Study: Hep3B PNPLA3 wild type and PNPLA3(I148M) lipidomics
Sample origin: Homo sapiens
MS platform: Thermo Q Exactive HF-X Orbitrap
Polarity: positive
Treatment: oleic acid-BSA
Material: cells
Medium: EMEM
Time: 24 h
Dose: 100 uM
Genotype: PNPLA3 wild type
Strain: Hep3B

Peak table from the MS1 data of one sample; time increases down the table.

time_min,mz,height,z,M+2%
15.85,690.649,7.9e5,1,-
15.85,353.305,6.0e5,-,-
15.87,1122.787,4.6e6,1,25
15.87,664.635,2.9e6,-,-
15.87,848.613,2.2e6,1,-
15.87,652.587,1.9e6,1,-
15.87,657.543,1.8e6,-,-
15.87,658.551,1.4e6,1,-
15.87,748.584,9.1e5,1,-
15.87,584.576,8.5e5,-,-
15.87,1139.812,8.2e5,1,-
15.87,1144.770,7.1e5,1,-
15.87,673.521,5.7e5,-,-
15.87,1262.170,5.4e5,-,-
15.87,617.550,5.2e5,-,-
15.87,1365.898,5.1e5,1,-
15.88,664.587,2.9e6,-,-
15.88,766.655,2.8e6,1,17
15.88,690.603,2.7e6,1,17
15.88,669.543,2.3e6,1,-
15.88,1263.173,7.4e5,-,-
15.88,1277.131,7.3e5,-,-
15.88,647.560,5.9e5,-,-
15.90,806.648,3.1e6,1,11
15.90,872.640,1.9e6,1,18
15.90,695.558,1.5e6,1,-
15.90,685.516,8.6e5,1,-
15.90,1251.116,6.9e5,1,-
15.90,711.532,6.8e5,1,-
15.90,812.668,5.4e5,-,-
15.91,631.527,1.6e6,1,-
15.91,626.572,1.2e6,1,-
15.91,339.289,8.1e5,-,-
15.91,1154.815,5.2e5,-,-
15.91,1444.205,5.2e5,-,-
15.92,647.501,7.4e5,1,-
15.94,716.618,5.9e6,1,12
15.94,721.573,3.2e6,1,-
15.94,737.547,1.5e6,1,-
15.94,709.613,5.3e5,-,-
15.99,824.652,3.8e6,1,14
15.99,838.629,1.9e6,1,-
15.99,864.645,1.5e6,1,-
16.00,876.646,1.0e6,1,39
16.02,839.700,4.1e6,1,19
16.02,781.246,5.4e5,-,-
16.02,794.169,5.3e5,-,-
16.03,806.606,5.3e5,-,-
16.04,666.637,7.4e5,1,-
16.09,850.668,2.2e6,1,23
16.12,1339.882,4.2e6,1,38
16.12,1356.908,2.3e6,1,29
16.12,1361.864,1.5e6,1,36
16.12,615.580,1.0e6,-,-
16.14,790.630,5.1e6,1,11
16.14,593.597,4.9e6,1,10
16.14,678.650,2.9e6,1,-
16.14,892.679,2.3e6,1,21
16.14,672.568,1.0e6,1,-
16.14,794.605,5.9e5,-,-
16.14,960.735,5.4e5,1,-
16.17,810.683,2.1e6,1,21
16.17,832.663,1.8e6,1,16
16.18,1152.797,2.3e6,1,19
16.18,269.226,7.5e5,-,-
16.19,716.620,6.4e5,-,-
16.19,869.681,6.3e5,-,-
16.19,598.592,6.2e5,-,-
16.21,1162.818,1.4e6,1,33
16.21,695.558,8.6e5,1,-
16.21,690.603,8.2e5,1,-
16.21,707.491,6.9e5,-,-
16.22,742.634,9.4e5,1,-
16.22,747.593,5.4e5,-,-
16.24,669.543,7.7e5,1,-
16.24,664.587,6.4e5,-,-
16.30,868.678,1.1e6,-,-
16.31,792.671,3.6e6,1,23
16.31,766.655,2.5e6,1,16
16.31,608.597,2.0e6,1,12
16.31,771.610,1.7e6,1,-
16.31,819.685,1.2e6,1,-
16.31,660.629,7.6e5,1,-
16.31,493.388,6.7e5,-,-
16.31,652.634,5.9e5,1,-
16.31,813.610,5.6e5,-,-
16.31,740.639,5.1e5,1,-
16.31,642.619,5.1e5,-,-
16.33,980.278,6.8e6,1,86
16.33,797.626,2.4e6,1,-
16.33,630.579,2.0e6,1,11
16.33,837.679,1.5e6,1,-
16.33,1007.288,8.2e5,1,80
16.33,682.611,5.7e5,-,-
16.34,590.587,2.2e6,1,11
16.34,1027.912,1.3e6,-,-
16.34,508.545,1.1e6,1,-
16.34,813.596,7.0e5,-,-
16.36,800.615,8.5e5,1,-
16.36,760.693,7.1e5,1,-
16.39,866.663,6.1e5,-,-
16.39,721.575,5.6e5,1,-
16.41,939.848,3.4e6,1,26
16.41,990.745,8.4e5,1,-
16.41,956.875,8.3e5,1,-
16.41,897.638,5.1e5,-,-
16.43,313.273,5.4e6,1,-
16.43,852.644,1.1e6,1,20
16.43,623.561,8.2e5,-,-
16.43,919.879,7.3e5,1,-
16.43,384.325,6.7e5,-,-
16.43,716.552,6.0e5,-,-
16.43,1177.829,5.9e5,1,-
16.43,896.637,5.1e5,-,-
16.45,1158.784,3.7e6,1,27
16.45,632.633,2.2e6,1,-
16.45,846.621,1.7e6,1,19
16.45,246.101,1.3e6,-,-
16.45,1310.086,8.0e5,1,52
16.45,974.751,6.7e5,-,-
16.45,650.639,6.5e5,-,-
16.47,1153.829,7.2e6,1,26
16.47,1315.172,4.4e6,1,43
16.47,649.576,3.1e6,1,16
16.47,1289.156,2.6e6,1,34
16.47,1118.791,2.0e6,1,35
16.47,693.614,1.7e6,1,-
16.47,832.621,1.4e6,1,-
16.47,841.715,1.1e6,1,21
16.47,815.637,9.1e5,-,-
16.47,722.629,9.1e5,1,-
16.47,739.545,6.4e5,-,-
16.47,733.526,5.2e5,1,-
16.48,827.700,7.0e6,1,17
16.48,1336.101,1.2e6,1,54
16.48,716.619,9.0e5,-,-
16.48,667.661,5.8e5,-,-
16.50,648.628,2.6e6,1,-
16.50,630.618,2.1e6,1,-
16.50,670.608,8.0e5,-,-
16.51,798.681,3.7e6,1,15
16.51,1305.161,5.6e5,-,-
16.53,616.602,6.8e6,1,13
16.53,614.571,5.4e6,1,11
16.53,619.527,4.5e6,1,9
16.53,790.686,2.6e6,1,-
16.53,656.595,2.5e6,-,-
16.53,579.535,2.2e6,1,-
16.53,635.501,1.5e6,1,-
16.53,780.671,1.3e6,1,-
16.53,830.708,1.1e6,1,-
16.53,1216.065,9.4e5,1,47
16.53,678.650,7.8e5,-,-
16.53,820.661,7.5e5,1,-
16.54,1268.096,6.0e6,1,36
16.54,661.516,5.5e6,1,13
16.54,1242.080,3.9e6,1,34
16.54,1263.141,1.4e6,1,44
16.54,1237.125,8.3e5,1,37
16.54,623.561,8.1e5,-,-
16.54,965.863,7.9e5,1,-
16.54,1279.150,5.9e5,1,-
16.56,1284.071,6.6e5,1,45
16.59,732.590,6.8e5,1,-
16.62,826.631,7.5e5,1,-
16.63,692.618,1.6e6,1,11
16.63,697.574,1.3e6,1,-
16.63,1028.916,1.0e6,-,-
16.65,580.602,2.1e6,1,-
16.65,758.606,1.4e6,1,-
16.66,815.636,5.4e5,-,-
16.70,1318.232,6.7e6,1,45
16.70,686.585,4.0e6,1,16
16.70,612.608,3.7e6,1,14
16.70,1296.251,3.1e6,1,36
16.70,654.612,1.6e6,1,-
16.70,264.268,1.4e6,1,-
16.70,676.671,1.3e6,1,-
16.70,706.681,1.3e6,1,-
16.70,1302.246,1.0e6,1,45
16.70,707.703,7.6e5,1,-
16.70,777.780,6.1e5,1,-
16.71,974.750,3.0e6,1,21
16.71,654.639,5.5e5,1,-
16.71,214.392,5.1e5,-,-
16.74,838.631,1.0e6,1,-
16.75,989.862,1.8e6,1,25
16.75,808.621,1.3e6,1,-
16.75,1026.948,7.0e5,-,-
16.75,986.915,5.3e5,-,-
16.77,947.911,3.6e6,1,21
16.77,1011.917,2.5e6,1,30
16.77,1025.935,5.2e5,-,-
16.79,823.666,1.6e6,1,18
16.83,838.711,7.7e5,1,-
16.84,628.599,2.5e6,1,-
16.84,650.657,1.5e6,1,13
16.88,666.652,4.2e6,1,9
16.88,660.569,1.6e6,1,-
16.88,1266.201,9.2e5,1,41
16.88,586.592,7.5e5,1,-
16.88,714.689,6.8e5,1,-
16.89,674.645,1.4e6,1,-
16.89,696.626,1.1e6,1,-
16.89,656.634,8.5e5,1,-
16.89,697.662,6.5e5,1,-
16.95,745.656,6.3e6,-,-
16.95,1055.297,3.0e6,1,60
16.95,1054.297,2.7e6,-,-
16.95,1102.805,8.7e5,1,28
16.95,850.629,6.7e5,1,21
16.98,636.629,7.0e5,-,-
16.98,662.644,6.1e5,-,-
16.98,820.704,5.5e5,1,32
17.00,800.650,5.8e5,-,-
17.03,876.645,1.5e6,1,-
17.03,708.609,1.2e6,1,-
17.05,751.563,5.4e5,1,-
17.06,834.679,3.0e6,1,18
17.06,794.687,3.0e6,1,14
17.09,654.638,8.0e5,1,-
17.11,692.666,5.8e6,1,12
17.11,686.585,2.3e6,1,-
17.11,1318.233,1.5e6,1,44
17.11,612.608,1.0e6,1,-
17.14,802.632,4.6e6,1,15
17.14,876.686,9.5e5,1,-
17.20,1028.789,1.0e6,1,22
17.21,662.645,1.3e6,-,-
17.21,271.151,1.3e6,-,-
17.21,644.634,9.5e5,-,-
17.21,707.491,6.0e5,-,-
17.23,727.563,8.5e5,1,17
17.23,645.635,6.4e5,-,-
17.24,624.629,7.0e5,1,-
17.28,844.679,5.0e6,1,32
17.29,776.652,1.5e6,1,16
17.29,650.642,8.8e5,1,-
17.31,870.694,7.0e6,1,18
17.31,802.672,1.2e6,1,-
17.31,878.660,7.1e5,1,-
17.32,1026.946,9.9e5,-,-
17.32,815.789,8.2e5,1,-
17.32,847.677,7.2e5,-,-
17.32,822.551,6.1e5,-,-
17.32,698.608,5.9e5,-,-
17.32,821.708,5.7e5,-,-
17.34,1011.917,5.1e6,1,30
17.34,984.904,4.5e6,1,25
17.34,989.861,3.6e6,1,21
17.34,1025.932,9.0e5,-,-
17.34,815.771,7.4e5,-,-
17.34,874.655,6.5e5,-,-
17.34,905.670,5.6e5,1,-
17.34,808.932,5.4e5,-,-
17.35,947.911,4.8e6,1,25
17.35,703.568,8.8e5,1,-
17.35,701.548,7.6e5,-,-
17.37,802.631,2.6e6,1,-
17.37,668.654,6.8e5,1,-
17.38,369.351,1.4e6,1,-
17.40,620.633,3.0e6,1,11
17.40,699.603,1.8e6,-,-
17.40,1164.834,8.5e5,1,33
17.40,642.615,5.9e5,-,-
17.41,680.666,2.0e6,-,-
17.41,703.654,5.8e5,-,-
17.44,269.226,4.4e6,1,-
17.44,828.646,7.7e5,1,-
17.44,878.699,6.7e5,1,-
17.46,852.684,2.3e6,1,17
17.46,1128.315,1.7e6,1,94
17.46,674.581,1.6e6,1,-
17.46,624.628,6.2e5,1,-
17.47,668.618,3.0e6,1,15
17.47,1310.167,2.2e6,1,50
17.47,673.574,2.1e6,-,-
17.47,1325.194,5.7e5,1,-
17.47,313.274,5.7e5,-,-
17.47,689.549,5.6e5,1,-
17.47,536.577,5.5e5,-,-
17.49,1283.157,6.9e6,1,43
17.49,699.588,5.4e6,1,-
17.49,1246.162,2.4e6,1,42
17.49,715.563,2.1e6,1,-
17.49,1288.112,1.9e6,1,35
17.49,395.352,1.8e6,1,-
17.49,339.289,1.4e6,1,-
17.49,818.662,9.4e5,1,-
17.50,834.717,1.1e6,1,-
17.50,659.596,1.1e6,1,-
17.50,600.608,7.9e5,1,-
17.52,861.735,8.3e5,-,-
17.52,725.609,8.0e5,1,-
17.52,840.678,7.4e5,-,-
17.52,720.651,7.0e5,1,-
17.52,383.331,5.4e5,-,-
17.53,865.688,9.3e5,1,-
17.53,724.659,8.7e5,1,-
17.53,887.747,5.7e5,-,-
17.55,860.734,8.0e5,-,-
17.55,891.704,6.3e5,1,-
17.55,995.911,6.3e5,1,-
17.58,634.650,6.4e6,1,10
17.58,656.632,1.3e6,1,-
17.58,678.688,9.1e5,-,-
17.58,810.718,8.6e5,1,-
17.59,647.559,8.2e5,1,-
17.63,822.673,2.3e6,-,-
17.63,673.574,1.6e6,1,-
17.63,662.645,9.1e5,-,-
17.63,644.634,7.3e5,-,-
17.63,816.651,6.3e5,1,-
17.64,746.657,3.1e6,-,-
17.64,854.658,6.2e5,1,-
17.67,676.660,3.4e6,1,12
17.67,698.642,2.8e6,1,15
17.67,658.649,2.8e6,1,19
17.67,823.677,1.3e6,-,-
17.67,720.697,5.6e5,1,-
17.71,630.616,9.5e5,1,-
17.72,608.634,4.7e6,1,11
17.72,652.673,5.1e5,1,-
17.82,1030.804,1.3e6,1,32
17.83,1056.820,4.9e6,1,23
17.83,603.534,1.6e6,1,14
17.83,339.289,7.4e5,-,-
17.83,1061.775,5.4e5,1,-
17.86,1202.333,1.0e6,1,-
17.88,862.749,2.8e6,1,-
17.88,678.687,1.3e6,1,-
17.88,867.704,1.3e6,1,-
17.88,856.677,1.1e6,1,-
17.88,383.330,8.2e5,-,-
17.88,912.765,6.8e5,1,-
17.89,694.681,6.4e6,1,11
17.89,836.733,2.5e6,1,26
17.89,688.600,2.5e6,1,17
17.89,1322.264,2.2e6,1,41
17.89,656.629,1.7e6,1,-
17.89,614.623,1.6e6,1,-
17.89,577.519,1.0e6,-,-
17.89,1300.282,9.6e5,1,-
17.89,841.687,9.1e5,1,-
17.89,264.268,7.6e5,-,-
17.91,829.716,3.1e6,1,16
17.91,886.750,5.2e5,-,-
17.95,808.702,7.4e5,1,-
17.95,834.718,6.6e5,1,-
17.97,735.569,8.9e5,1,-
17.98,762.659,6.2e5,1,-
18.00,721.580,6.2e5,1,-
18.06,830.663,5.4e6,1,16
18.11,995.911,1.3e6,1,27
18.11,938.780,8.7e5,1,-
18.13,912.765,5.3e5,-,-
18.14,888.764,1.2e6,-,-
18.15,217.105,8.4e5,-,-
18.15,914.722,5.2e5,1,-
18.17,795.628,4.9e6,1,21
18.17,817.610,3.2e6,1,17
18.17,839.663,3.2e6,1,22
18.17,622.649,1.4e6,1,-
18.17,711.568,1.2e6,1,16
18.17,833.584,9.9e5,1,-
18.17,838.691,9.4e5,-,-
18.17,868.676,8.4e5,-,-
18.17,796.699,6.7e5,1,-
18.17,854.697,5.2e5,1,-
18.18,652.660,7.6e5,1,-
18.20,890.779,6.0e6,1,-
18.20,895.735,2.8e6,1,-
18.20,917.793,1.8e6,1,-
18.20,940.738,1.7e6,1,28
18.20,855.743,9.3e5,1,-
18.20,573.487,6.6e5,-,-
18.20,1439.977,6.1e5,-,-
18.22,864.764,5.0e6,1,-
18.22,869.720,2.8e6,1,-
18.22,1388.959,2.7e6,1,37
18.22,885.692,7.8e5,1,-
18.22,911.708,6.4e5,1,-
18.23,838.749,1.8e6,1,-
18.23,864.708,1.6e6,1,20
18.23,843.701,1.1e6,-,-
18.23,1277.354,9.7e5,1,58
18.23,1276.352,7.5e5,-,-
18.25,793.632,5.9e5,1,-
18.26,850.785,3.8e6,-,-
18.26,603.534,2.4e6,1,-
18.26,788.675,2.2e6,1,17
18.26,813.684,1.8e6,-,-
18.26,907.772,1.7e6,-,-
18.26,881.758,1.3e6,1,-
18.26,578.522,8.3e5,-,-
18.26,1438.974,6.8e5,-,-
18.26,762.659,6.4e5,1,-
18.26,879.742,6.0e5,-,-
18.26,1371.932,5.5e5,-,-
18.28,1419.926,9.8e5,-,-
